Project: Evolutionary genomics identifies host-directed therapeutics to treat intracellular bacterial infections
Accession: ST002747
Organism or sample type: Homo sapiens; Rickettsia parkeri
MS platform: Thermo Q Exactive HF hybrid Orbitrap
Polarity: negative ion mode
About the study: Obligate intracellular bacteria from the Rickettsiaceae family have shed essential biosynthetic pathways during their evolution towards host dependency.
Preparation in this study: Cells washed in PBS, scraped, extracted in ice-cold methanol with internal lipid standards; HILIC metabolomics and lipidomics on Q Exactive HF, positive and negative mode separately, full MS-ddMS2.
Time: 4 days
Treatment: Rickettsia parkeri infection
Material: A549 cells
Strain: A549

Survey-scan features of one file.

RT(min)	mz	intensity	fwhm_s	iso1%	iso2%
2.89	628.3214	5.2e5	3	-	-
2.89	614.3056	3.7e5	3	-	-
2.89	951.6194	2.2e5	2	-	-
2.89	277.2172	2.0e5	5	-	-
2.89	655.4225	2.9e5	2	-	-
2.90	390.2945	2.2e5	5	-	-
2.91	427.3215	1.1e6	3	30	-
2.92	612.3679	1.9e5	2	-	-
2.92	470.3309	1.9e5	3	-	-
2.94	548.3345	2.8e5	3	-	-
2.95	466.3304	1.6e6	3	28	6
2.95	484.3056	5.9e5	3	25	-
2.96	398.2910	1.1e6	3	-	-
2.96	611.5258	2.0e5	2	-	-
2.97	418.2809	2.1e5	3	-	-
2.98	637.5421	1.1e6	3	42	-
2.98	399.2944	3.2e5	3	-	-
2.98	653.5366	1.9e5	7	-	-
2.98	244.0644	2.1e5	2	-	-
2.99	651.5214	2.6e5	5	-	-
2.99	413.2672	2.6e5	2	-	-
2.99	309.2798	2.3e5	7	-	-
3.00	508.3495	5.4e5	7	-	-
3.00	490.3305	5.2e5	4	-	-
3.00	423.2600	3.5e5	4	-	-
3.01	445.2547	1.3e6	5	32	-
3.01	667.4904	7.1e5	4	-	-
3.01	513.2422	4.7e5	4	-	-
3.01	358.1512	3.9e5	6	-	-
3.01	344.1353	2.9e5	4	-	-
3.01	494.3256	2.9e5	3	-	-
3.01	267.2331	2.9e5	7	-	-
3.01	393.2846	2.5e5	2	-	-
3.01	294.1789	5.1e5	7	-	-
3.01	527.2582	4.7e5	4	-	-
3.01	366.2260	4.4e5	5	-	-
3.01	236.1048	4.1e5	3	-	-
3.01	369.3008	3.7e5	4	-	-
3.01	298.1295	3.6e5	6	-	-
3.01	727.6109	3.3e5	4	-	-
